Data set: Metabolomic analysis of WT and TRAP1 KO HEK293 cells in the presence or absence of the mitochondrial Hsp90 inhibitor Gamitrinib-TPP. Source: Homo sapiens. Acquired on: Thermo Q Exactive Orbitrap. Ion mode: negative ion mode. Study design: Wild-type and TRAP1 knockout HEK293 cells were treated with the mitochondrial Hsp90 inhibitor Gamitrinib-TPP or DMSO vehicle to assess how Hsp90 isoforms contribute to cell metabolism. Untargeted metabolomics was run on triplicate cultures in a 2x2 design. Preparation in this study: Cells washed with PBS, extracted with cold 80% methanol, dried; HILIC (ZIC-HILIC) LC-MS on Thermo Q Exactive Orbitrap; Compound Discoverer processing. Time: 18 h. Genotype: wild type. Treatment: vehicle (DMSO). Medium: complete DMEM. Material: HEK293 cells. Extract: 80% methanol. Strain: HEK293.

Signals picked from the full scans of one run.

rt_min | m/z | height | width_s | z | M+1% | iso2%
16.54 | 347.060 | 8.4e4 | 28 | - | - | -
16.56 | 203.057 | 5.9e4 | 32 | - | - | -
16.58 | 135.031 | 4.1e4 | 26 | - | - | -
16.58 | 302.001 | 3.9e4 | 85 | - | - | -
16.58 | 429.063 | 3.5e4 | 25 | - | - | -
16.61 | 154.026 | 3.0e4 | 279 | - | - | -
16.65 | 194.915 | 2.9e4 | 12 | - | - | -
16.67 | 347.919 | 3.8e4 | 115 | - | - | -
16.67 | 155.009 | 3.4e4 | 39 | - | - | -
16.67 | 119.039 | 3.1e4 | 56 | - | - | -
16.67 | 172.965 | 3.0e4 | 14 | - | - | -
16.67 | 254.929 | 2.6e4 | 29 | - | - | -
16.69 | 197.895 | 2.6e4 | 20 | - | - | -
16.74 | 314.888 | 3.5e4 | 36 | - | - | -
16.74 | 76.970 | 3.4e4 | 34 | - | - | -
16.74 | 349.912 | 2.7e4 | 33 | - | - | -
16.74 | 310.957 | 2.7e4 | 20 | - | - | -
16.76 | 236.911 | 3.2e4 | 46 | - | - | -
16.76 | 95.980 | 2.7e4 | 98 | - | - | -
16.78 | 154.997 | 3.1e4 | 59 | - | - | -
16.83 | 141.023 | 3.6e4 | 43 | - | - | -
16.87 | 162.956 | 2.8e4 | 25 | - | - | -
16.89 | 265.999 | 4.0e4 | 16 | - | - | -
16.91 | 473.039 | 5.8e4 | 13 | - | - | -
16.93 | 275.005 | 9.2e4 | 18 | - | - | -
16.93 | 233.924 | 8.8e4 | 68 | - | - | -
16.93 | 414.876 | 3.9e4 | 48 | - | - | -
16.93 | 474.843 | 3.7e4 | 42 | - | - | -
16.93 | 172.965 | 3.2e4 | 17 | - | - | -
16.93 | 156.944 | 3.1e4 | 77 | - | - | -
16.93 | 195.086 | 3.0e4 | 22 | - | - | -
16.93 | 209.081 | 2.7e4 | 22 | - | - | -
16.93 | 430.836 | 2.6e4 | 12 | - | - | -
16.95 | 236.016 | 3.5e5 | 16 | - | - | -
16.95 | 313.993 | 8.8e4 | 14 | - | - | -
16.95 | 236.518 | 4.4e4 | 14 | - | - | -
16.95 | 216.013 | 3.2e4 | 162 | - | - | -
16.95 | 413.023 | 3.1e4 | 21 | - | - | -
16.95 | 122.033 | 2.9e4 | 224 | - | - | -
16.95 | 117.031 | 2.8e4 | 182 | - | - | -
16.98 | 293.064 | 1.2e5 | 29 | - | - | -
16.98 | 375.067 | 6.3e4 | 29 | - | - | -
16.98 | 391.041 | 4.0e4 | 30 | - | - | -
16.98 | 419.114 | 3.4e4 | 25 | - | - | -
17.00 | 174.102 | 5.5e4 | 22 | - | - | -
17.00 | 231.063 | 3.2e4 | 29 | - | - | -
17.02 | 255.108 | 3.6e5 | 30 | 1 | 10 | -
17.02 | 131.083 | 2.0e5 | 29 | - | - | -
17.02 | 156.078 | 2.8e4 | 22 | - | - | -
17.02 | 167.046 | 2.8e4 | 229 | - | - | -
17.02 | 150.056 | 2.7e4 | 138 | - | - | -
17.04 | 337.111 | 9.1e4 | 29 | - | - | -
17.04 | 155.009 | 3.4e4 | 30 | - | - | -
17.04 | 369.198 | 3.2e4 | 16 | - | - | -
17.04 | 292.017 | 2.5e4 | 75 | - | - | -
17.06 | 271.082 | 1.2e5 | 27 | - | - | -
17.06 | 277.089 | 3.5e4 | 25 | - | - | -
17.08 | 154.948 | 3.5e5 | 25 | - | - | -
17.08 | 347.070 | 5.5e4 | 30 | - | - | -
17.08 | 214.969 | 3.7e4 | 176 | - | - | -
17.08 | 194.914 | 3.6e4 | 24 | - | - | -
17.08 | 396.865 | 3.3e4 | 47 | - | - | -
17.11 | 174.962 | 7.8e4 | 81 | - | - | -
17.13 | 360.935 | 3.7e4 | 221 | - | - | -
17.15 | 209.009 | 3.0e4 | 13 | - | - | -
17.17 | 118.927 | 5.2e4 | 65 | - | - | -
17.19 | 120.020 | 2.9e4 | 110 | - | - | -
17.21 | 270.889 | 7.2e4 | 59 | - | - | -
17.24 | 350.861 | 2.3e5 | 79 | - | - | -
17.24 | 428.838 | 5.3e4 | 60 | - | - | -
17.24 | 100.986 | 4.2e4 | 252 | - | - | -
17.24 | 172.966 | 3.0e4 | 11 | - | - | -
17.24 | 254.883 | 3.0e4 | 207 | - | - | -
17.26 | 110.940 | 3.0e4 | 30 | - | - | -
17.26 | 197.903 | 3.0e4 | 101 | - | - | -
17.26 | 197.895 | 2.6e4 | 37 | - | - | -
17.28 | 196.910 | 8.3e4 | 54 | - | - | -
17.30 | 114.934 | 8.5e4 | 84 | - | - | -
17.30 | 351.861 | 7.1e4 | 59 | - | - | -
17.30 | 194.915 | 4.6e4 | 21 | - | - | -
17.30 | 352.859 | 4.3e4 | 34 | - | - | -
17.30 | 134.895 | 3.9e4 | 55 | - | - | -
17.30 | 141.022 | 3.4e4 | 8 | - | - | -
17.30 | 155.009 | 3.4e4 | 25 | - | - | -
17.30 | 119.039 | 2.9e4 | 22 | - | - | -
17.30 | 286.974 | 2.8e4 | 40 | - | - | -
17.32 | 442.873 | 2.5e4 | 17 | - | - | -
17.35 | 274.881 | 1.3e5 | 56 | - | - | -
17.35 | 260.910 | 2.7e4 | 78 | - | - | -
17.35 | 176.895 | 2.6e4 | 47 | - | - | -
17.39 | 194.989 | 3.3e4 | 291 | - | - | -
17.39 | 111.031 | 3.3e4 | 130 | - | - | -
17.41 | 408.891 | 5.1e4 | 70 | - | - | -
17.41 | 202.026 | 3.8e4 | 294 | - | - | -
17.41 | 356.898 | 3.1e4 | 33 | - | - | -
17.41 | 499.960 | 3.1e4 | 10 | - | - | -
17.43 | 240.052 | 3.9e5 | 17 | 1 | 11 | -
17.43 | 192.911 | 3.5e5 | 80 | - | - | -
17.43 | 273.883 | 3.2e5 | 67 | - | - | -
17.43 | 110.025 | 1.6e5 | 189 | - | - | -
17.43 | 320.082 | 1.1e5 | 17 | - | - | -
17.43 | 274.873 | 9.5e4 | 50 | - | - | -
17.43 | 358.019 | 8.9e4 | 16 | - | - | -
17.43 | 424.049 | 5.6e4 | 14 | - | - | -
17.43 | 320.088 | 4.7e4 | 10 | - | - | -
17.43 | 284.268 | 3.3e4 | 162 | - | - | -
17.43 | 319.911 | 2.9e4 | 13 | - | - | -
17.43 | 185.118 | 2.6e4 | 38 | - | - | -
17.43 | 510.877 | 2.6e4 | 12 | - | - | -
17.43 | 183.103 | 2.5e4 | 124 | - | - | -
17.45 | 419.988 | 2.2e5 | 16 | 1 | 18 | -
17.45 | 117.929 | 1.8e5 | 81 | - | - | -
17.45 | 424.036 | 1.6e5 | 18 | 1 | 16 | -
17.45 | 462.004 | 1.2e5 | 17 | 1 | 21 | -
17.45 | 446.030 | 6.2e4 | 16 | - | - | -
17.45 | 386.009 | 5.6e4 | 17 | - | - | -
17.45 | 284.041 | 3.1e4 | 16 | - | - | -
17.45 | 216.854 | 3.1e4 | 38 | - | - | -
17.45 | 505.967 | 2.9e4 | 17 | - | - | -
17.45 | 468.011 | 2.9e4 | 18 | - | - | -
17.48 | 364.027 | 1.8e5 | 16 | 1 | 17 | -
17.48 | 502.014 | 1.5e5 | 18 | 1 | 22 | -
17.48 | 483.986 | 1.1e5 | 16 | - | - | -
17.48 | 440.022 | 1.0e5 | 16 | 1 | 24 | -
17.48 | 641.138 | 6.6e4 | 10 | - | - | -
17.48 | 80.018 | 5.8e4 | 16 | - | - | -
17.48 | 380.030 | 5.2e4 | 14 | - | - | -
17.48 | 172.062 | 4.6e4 | 85 | - | - | -
17.48 | 216.052 | 4.5e4 | 18 | - | - | -
17.48 | 380.001 | 4.3e4 | 10 | - | - | -
17.48 | 501.017 | 4.3e4 | 22 | - | - | -
17.48 | 124.052 | 2.8e4 | 155 | - | - | -
17.48 | 312.823 | 2.6e4 | 109 | - | - | -
17.50 | 196.904 | 2.6e5 | 73 | - | - | -
17.50 | 418.040 | 6.1e4 | 16 | - | - | -
17.50 | 423.040 | 4.3e4 | 20 | - | - | -
17.50 | 274.888 | 2.8e4 | 34 | - | - | -
17.50 | 134.025 | 2.8e4 | 96 | - | - | -
17.50 | 380.906 | 2.7e4 | 9 | - | - | -
17.52 | 141.011 | 4.5e4 | 64 | - | - | -
17.52 | 140.995 | 3.2e4 | 180 | - | - | -
17.52 | 158.989 | 3.0e4 | 305 | - | - | -
17.54 | 278.921 | 3.1e4 | 86 | - | - | -
17.54 | 159.103 | 3.0e4 | 138 | - | - | -
17.54 | 240.871 | 2.7e4 | 25 | - | - | -
17.59 | 135.032 | 4.6e4 | 124 | - | - | -
17.59 | 233.155 | 3.0e4 | 199 | - | - | -
17.61 | 135.045 | 1.2e5 | 94 | - | - | -
17.61 | 138.988 | 3.8e4 | 211 | - | - | -
17.61 | 236.993 | 2.8e4 | 91 | - | - | -
17.67 | 194.915 | 3.4e4 | 18 | - | - | -
17.69 | 147.020 | 8.5e4 | 347 | - | - | -
17.72 | 254.961 | 1.2e5 | 220 | - | - | -
17.72 | 141.023 | 4.6e4 | 54 | - | - | -
17.72 | 155.009 | 3.5e4 | 57 | - | - | -
17.72 | 172.966 | 3.0e4 | 12 | - | - | -
17.76 | 141.012 | 4.0e4 | 28 | - | - | -
17.78 | 112.937 | 4.1e5 | 20 | - | - | -
17.78 | 356.910 | 3.0e4 | 137 | - | - | -
17.80 | 141.012 | 4.7e4 | 30 | - | - | -
17.85 | 154.948 | 3.3e5 | 5 | - | - | -
17.85 | 342.979 | 3.0e4 | 91 | - | - | -
17.87 | 492.654 | 3.6e4 | 17 | - | - | -
17.87 | 76.970 | 3.1e4 | 112 | - | - | -
17.87 | 172.965 | 2.9e4 | 9 | - | - | -
17.89 | 338.897 | 4.2e4 | 147 | - | - | -
17.92 | 155.009 | 3.3e4 | 58 | - | - | -
17.92 | 512.877 | 2.7e4 | 44 | - | - | -
17.94 | 364.961 | 8.7e4 | 157 | - | - | -
17.94 | 416.876 | 3.0e4 | 42 | - | - | -
17.96 | 234.976 | 7.8e4 | 174 | - | - | -
17.96 | 172.966 | 3.0e4 | 5 | - | - | -
17.96 | 119.039 | 2.8e4 | 67 | - | - | -
17.98 | 233.924 | 9.5e4 | 85 | - | - | -
18.00 | 196.976 | 9.9e4 | 17 | - | - | -
18.00 | 161.036 | 2.7e4 | 111 | - | - | -
18.00 | 442.873 | 2.7e4 | 34 | - | - | -
18.00 | 82.030 | 2.6e4 | 133 | - | - | -
18.00 | 293.891 | 2.6e4 | 36 | - | - | -
18.00 | 184.000 | 2.6e4 | 19 | - | - | -
18.00 | 252.884 | 2.5e4 | 34 | - | - | -
18.03 | 124.040 | 2.0e5 | 374 | - | - | -
18.05 | 302.001 | 3.2e4 | 82 | - | - | -
18.05 | 98.044 | 3.2e4 | 285 | - | - | -
18.05 | 111.031 | 2.6e4 | 58 | - | - | -
18.09 | 154.948 | 3.3e5 | 26 | - | - | -
18.09 | 141.023 | 3.8e4 | 11 | - | - | -
18.09 | 430.836 | 2.9e4 | 66 | - | - | -
18.14 | 430.874 | 4.9e4 | 130 | - | - | -
18.14 | 334.928 | 3.2e4 | 87 | - | - | -
18.14 | 314.888 | 3.1e4 | 69 | - | - | -
18.16 | 156.944 | 2.9e4 | 81 | - | - | -
18.16 | 172.966 | 2.7e4 | 9 | - | - | -
18.18 | 194.902 | 3.2e4 | 42 | - | - | -
18.20 | 331.901 | 4.9e4 | 71 | - | - | -
18.20 | 313.891 | 4.0e4 | 69 | - | - | -
18.20 | 236.911 | 3.3e4 | 73 | - | - | -
18.22 | 218.964 | 3.8e4 | 87 | - | - | -
18.22 | 294.880 | 2.9e4 | 58 | - | - | -
18.25 | 330.922 | 2.6e4 | 56 | - | - | -
